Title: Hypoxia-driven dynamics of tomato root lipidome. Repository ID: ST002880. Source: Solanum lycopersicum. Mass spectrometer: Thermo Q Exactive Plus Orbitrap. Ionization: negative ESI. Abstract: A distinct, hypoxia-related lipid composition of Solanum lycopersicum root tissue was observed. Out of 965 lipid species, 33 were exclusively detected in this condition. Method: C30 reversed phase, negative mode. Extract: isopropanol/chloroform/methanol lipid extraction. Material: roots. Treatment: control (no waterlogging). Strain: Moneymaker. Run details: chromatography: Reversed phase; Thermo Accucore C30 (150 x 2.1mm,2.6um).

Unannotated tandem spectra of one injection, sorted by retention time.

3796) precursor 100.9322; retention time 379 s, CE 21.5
strong (>30%): 100.9321
weak (<5%): 83.9294

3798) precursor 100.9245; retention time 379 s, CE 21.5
strong (>30%): 100.9321 100.9246 99.9243
weak (<5%): 100.9650 100.9029 100.8958

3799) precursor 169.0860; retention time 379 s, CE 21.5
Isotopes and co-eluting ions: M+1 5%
strong (>30%): 169.0860 125.0958
medium (5-30%): 125.0594 97.0644 71.0487
weak (<5%): 141.0912 134.8934 83.0486 55.0171

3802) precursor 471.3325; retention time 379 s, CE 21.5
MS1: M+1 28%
strong (>30%): 471.3326 255.2330 233.1020 215.0926 97.0644 70.0845
medium (5-30%): 159.0650 141.0552 138.0637 83.0487

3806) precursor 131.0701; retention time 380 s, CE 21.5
strong (>30%): 113.9249 99.9243 87.0437
medium (5-30%): 131.0702 113.0231 98.9378 85.0645 71.0814 71.0782 71.0740

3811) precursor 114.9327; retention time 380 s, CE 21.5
strong (>30%): 114.9327 99.9243
medium (5-30%): 97.9299 68.9942
weak (<5%): 71.0487

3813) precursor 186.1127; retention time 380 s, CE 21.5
strong (>30%): 186.1125 125.0958
weak (<5%): 169.0852 158.8917 142.8970 141.9043 130.0787 127.8881 99.9243 97.9138 51.9507

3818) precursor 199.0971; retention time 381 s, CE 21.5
strong (>30%): 199.0971 155.1064 99.9243 69.9845
medium (5-30%): 182.8605 156.8936 154.8938 152.9145 142.9455 110.9418 98.0367 97.9297 96.9247 82.0351 70.0673 69.9888

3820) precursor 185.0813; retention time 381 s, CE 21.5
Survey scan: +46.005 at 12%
strong (>30%): 185.0812 156.8934 141.0908
medium (5-30%): 160.8555 141.9042 140.8989 140.8662 138.8894 137.8892 125.0958 123.0801 99.9245

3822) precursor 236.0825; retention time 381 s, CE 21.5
strong (>30%): 236.0819 178.0398 176.0242 103.9188 91.9298 71.0784 71.0737
medium (5-30%): 199.8502 190.9269 174.0090 146.9381 145.9294 87.9239 71.0816

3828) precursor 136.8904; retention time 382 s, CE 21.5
strong (>30%): 136.8905
medium (5-30%): 93.0331
weak (<5%): 93.0439 70.0771 70.0728

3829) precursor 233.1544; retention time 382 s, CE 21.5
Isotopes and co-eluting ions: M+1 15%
strong (>30%): 233.1541
weak (<5%): 159.0647 83.0483

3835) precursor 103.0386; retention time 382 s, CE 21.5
strong (>30%): 103.0386 100.9244 57.0331
medium (5-30%): 99.9244 59.0487

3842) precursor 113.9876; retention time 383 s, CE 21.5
strong (>30%): 97.9298 69.9976 68.9942
medium (5-30%): 113.9878

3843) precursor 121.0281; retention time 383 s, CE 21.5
strong (>30%): 121.0282
medium (5-30%): 94.0283
weak (<5%): 65.0178

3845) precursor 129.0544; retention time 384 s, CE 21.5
strong (>30%): 129.0541 99.9244 85.0281 70.8971
medium (5-30%): 101.0233 87.9941 84.9837 68.9246 54.0425 54.0343

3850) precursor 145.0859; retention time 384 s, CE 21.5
strong (>30%): 115.9193 100.9321
medium (5-30%): 116.9195 99.9243
weak (<5%): 116.9273 101.9323

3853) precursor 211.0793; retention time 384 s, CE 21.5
strong (>30%): 211.0794 116.9283 70.0273
medium (5-30%): 179.8592 178.8582 167.1067
weak (<5%): 145.0515

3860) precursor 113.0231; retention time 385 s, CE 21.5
strong (>30%): 68.9942

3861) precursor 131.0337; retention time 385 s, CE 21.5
strong (>30%): 113.9248 69.9026
medium (5-30%): 131.0333 99.9244 98.9375 87.0437 85.0644
weak (<5%): 120.0511 57.0456

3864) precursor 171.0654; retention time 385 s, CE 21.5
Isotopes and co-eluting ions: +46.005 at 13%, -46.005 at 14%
strong (>30%): 127.0752
medium (5-30%): 171.0654 127.1115 99.0805 61.9978

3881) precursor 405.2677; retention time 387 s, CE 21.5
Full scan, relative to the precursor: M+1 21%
strong (>30%): 405.2675 80.9637
weak (<5%): 398.2505 138.8536 134.9740

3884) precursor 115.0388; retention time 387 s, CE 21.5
strong (>30%): 99.9243
medium (5-30%): 97.9299 68.9942

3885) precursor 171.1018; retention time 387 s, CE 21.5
strong (>30%): 171.1017 127.0750
medium (5-30%): 127.1114 113.9249 111.0801 109.0646

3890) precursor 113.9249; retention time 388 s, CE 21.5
strong (>30%): 113.9249
medium (5-30%): 97.9298 69.9976 68.9942

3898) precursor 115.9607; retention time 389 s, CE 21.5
strong (>30%): 99.9243 69.0152
medium (5-30%): 115.9575 69.0110

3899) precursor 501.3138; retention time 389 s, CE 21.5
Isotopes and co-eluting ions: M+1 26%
strong (>30%): 501.3138
medium (5-30%): 70.4207
weak (<5%): 392.0455 258.6928 55.7025

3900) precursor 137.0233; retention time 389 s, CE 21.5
strong (>30%): 137.0231 93.0332
medium (5-30%): 108.0210 97.0253 94.0282 53.0042

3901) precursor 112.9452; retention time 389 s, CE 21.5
strong (>30%): 68.9942

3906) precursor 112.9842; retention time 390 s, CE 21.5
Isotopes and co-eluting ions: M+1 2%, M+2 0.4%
strong (>30%): 68.9942
medium (5-30%): 112.9842

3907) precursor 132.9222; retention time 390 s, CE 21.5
strong (>30%): 115.9193
medium (5-30%): 132.9221 100.9321
weak (<5%): 116.9195

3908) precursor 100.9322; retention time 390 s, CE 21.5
strong (>30%): 100.9321
weak (<5%): 71.0706

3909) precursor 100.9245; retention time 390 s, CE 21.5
strong (>30%): 100.9321 99.9243
medium (5-30%): 100.9246
weak (<5%): 100.8987

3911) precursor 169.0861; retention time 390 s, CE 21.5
strong (>30%): 169.0860 125.0959
medium (5-30%): 125.0597 71.0486
weak (<5%): 123.0799 97.0644 71.0122 55.0174

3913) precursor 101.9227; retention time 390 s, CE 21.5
strong (>30%): 101.9226 99.9243

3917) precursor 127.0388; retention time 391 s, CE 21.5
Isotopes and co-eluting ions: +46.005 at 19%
strong (>30%): 127.0387 83.0487 62.0133 55.0173

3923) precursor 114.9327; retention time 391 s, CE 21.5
strong (>30%): 114.9327 99.9243
medium (5-30%): 97.9298 68.9942

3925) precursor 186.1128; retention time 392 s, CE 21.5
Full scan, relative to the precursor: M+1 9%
strong (>30%): 186.1127 125.0958
medium (5-30%): 158.8918
weak (<5%): 142.8968 142.0945 141.9037 139.8876 121.9025 99.9243 97.9138

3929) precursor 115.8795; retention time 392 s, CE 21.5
strong (>30%): 99.9243
medium (5-30%): 115.8769

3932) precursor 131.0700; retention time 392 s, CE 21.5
strong (>30%): 113.9249 99.9243
medium (5-30%): 131.0701 98.9378 87.0436 85.0644
weak (<5%): 71.9681 55.9903

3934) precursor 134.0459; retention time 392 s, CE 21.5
strong (>30%): 116.9194
medium (5-30%): 134.0460 117.9173
weak (<5%): 117.9245 115.9191 101.9322 71.0804 71.0771 71.0727

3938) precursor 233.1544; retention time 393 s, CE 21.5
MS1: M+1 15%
strong (>30%): 233.1542
weak (<5%): 191.2135 188.9417 159.0648

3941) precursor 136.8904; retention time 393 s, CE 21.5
strong (>30%): 136.8905
medium (5-30%): 93.0330
weak (<5%): 109.0279

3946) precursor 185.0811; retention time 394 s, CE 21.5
strong (>30%): 185.0811 156.8939 141.0910
medium (5-30%): 167.0702 141.9041 140.8988 139.8890 138.8907 125.0959 123.0806 117.9277

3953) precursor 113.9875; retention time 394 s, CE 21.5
strong (>30%): 97.9298 69.9975 68.9942
medium (5-30%): 113.9874
weak (<5%): 69.0263 59.0487

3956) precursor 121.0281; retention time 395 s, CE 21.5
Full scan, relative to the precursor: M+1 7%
strong (>30%): 121.0282
medium (5-30%): 94.0284 70.8982
weak (<5%): 99.1050 97.9171 65.0894 62.0139

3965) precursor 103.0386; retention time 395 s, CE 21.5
strong (>30%): 103.0387 100.9245 57.0330
medium (5-30%): 100.1179 99.9244

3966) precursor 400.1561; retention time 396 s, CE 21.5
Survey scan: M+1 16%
strong (>30%): 355.1583 144.9223 115.9193 99.9244
medium (5-30%): 355.2020 100.9321 71.0774
weak (<5%): 303.6812 71.0807 71.0722 69.9303 63.0692

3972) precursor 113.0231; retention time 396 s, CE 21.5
strong (>30%): 68.9942

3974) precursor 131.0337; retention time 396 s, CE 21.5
strong (>30%): 113.9249
medium (5-30%): 131.0337 99.9242 98.9379 87.0438 85.0644
weak (<5%): 125.1227 73.9323

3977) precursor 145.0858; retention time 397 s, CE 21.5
strong (>30%): 115.9194 100.9322
medium (5-30%): 116.9271 116.9193 101.9323 99.9242
weak (<5%): 145.0857 101.0593 83.0486

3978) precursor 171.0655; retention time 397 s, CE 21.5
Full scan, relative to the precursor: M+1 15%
strong (>30%): 171.0654 127.0752
medium (5-30%): 157.9641 127.1113 109.0642 99.0803 53.9935

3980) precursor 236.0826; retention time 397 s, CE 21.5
strong (>30%): 178.0402 176.0246 103.9185
medium (5-30%): 190.9272 174.0092 165.8378 145.9297 123.9458 107.9243 91.9297

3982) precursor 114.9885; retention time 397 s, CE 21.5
strong (>30%): 99.9243
medium (5-30%): 97.9296 68.9943
weak (<5%): 71.0776 71.0726

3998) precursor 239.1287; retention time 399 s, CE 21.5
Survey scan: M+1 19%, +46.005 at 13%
strong (>30%): 239.1291 195.1382
medium (5-30%): 223.0286 222.8780 201.8971 154.0627 112.9838 97.9057 71.0825 71.0792 71.0749

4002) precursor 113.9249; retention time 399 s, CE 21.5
strong (>30%): 113.9249 69.9976 68.9942
medium (5-30%): 97.9298
weak (<5%): 59.0485 50.0724

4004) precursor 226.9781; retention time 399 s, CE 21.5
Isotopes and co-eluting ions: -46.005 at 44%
strong (>30%): 112.9842
medium (5-30%): 68.9943
weak (<5%): 209.1188 158.9747 73.9661 51.9785

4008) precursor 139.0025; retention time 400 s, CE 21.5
strong (>30%): 139.0031 111.0074
medium (5-30%): 96.9588 95.0111

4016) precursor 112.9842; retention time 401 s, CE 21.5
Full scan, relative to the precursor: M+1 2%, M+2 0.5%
strong (>30%): 68.9942
medium (5-30%): 112.9842

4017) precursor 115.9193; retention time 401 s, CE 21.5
strong (>30%): 115.9193
medium (5-30%): 99.9243
weak (<5%): 100.9243

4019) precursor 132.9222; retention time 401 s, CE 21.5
strong (>30%): 115.9194
medium (5-30%): 132.9222 100.9322
weak (<5%): 116.9197

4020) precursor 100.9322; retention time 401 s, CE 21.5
strong (>30%): 100.9322
weak (<5%): 83.9291

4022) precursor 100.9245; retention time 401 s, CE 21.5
strong (>30%): 100.9322 100.9246 99.9243
weak (<5%): 100.9656 100.9019

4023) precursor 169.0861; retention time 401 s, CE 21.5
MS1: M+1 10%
strong (>30%): 169.0861 125.0958
medium (5-30%): 125.0593 97.0641 71.0485
weak (<5%): 166.8067 133.0199 127.9435 123.0800 116.8885 69.9740

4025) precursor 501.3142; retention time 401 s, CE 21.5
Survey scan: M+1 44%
strong (>30%): 501.3140
weak (<5%): 471.1819 387.7821 338.8385 111.0950

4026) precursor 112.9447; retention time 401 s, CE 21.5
strong (>30%): 68.9942

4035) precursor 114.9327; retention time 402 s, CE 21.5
strong (>30%): 114.9327 99.9243
medium (5-30%): 97.9298 68.9943

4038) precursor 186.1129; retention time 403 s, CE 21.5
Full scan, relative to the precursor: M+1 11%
strong (>30%): 186.1127 125.0959
medium (5-30%): 158.8920
weak (<5%): 142.8973 141.9041 139.8882 127.8882 99.9242

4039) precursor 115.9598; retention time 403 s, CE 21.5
strong (>30%): 99.9243
medium (5-30%): 70.0845
weak (<5%): 115.9572

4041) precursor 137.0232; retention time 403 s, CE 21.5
strong (>30%): 137.0233 93.0331
medium (5-30%): 110.0012 94.0282

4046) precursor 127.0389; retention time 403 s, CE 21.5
strong (>30%): 127.0384 83.0487 71.0782 71.0742
medium (5-30%): 59.9884 53.0101

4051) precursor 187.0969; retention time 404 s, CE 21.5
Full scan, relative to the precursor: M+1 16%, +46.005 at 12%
strong (>30%): 187.0969 125.0959
medium (5-30%): 159.8926 158.8920
weak (<5%): 169.0859 143.8977 143.1070 143.0702 142.8973 126.0994 99.9244 59.0122

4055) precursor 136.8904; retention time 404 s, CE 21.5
strong (>30%): 136.8905 69.0178
medium (5-30%): 93.0331
weak (<5%): 97.9326 67.0173

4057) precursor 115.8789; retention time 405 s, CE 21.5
strong (>30%): 99.9243
medium (5-30%): 70.5069
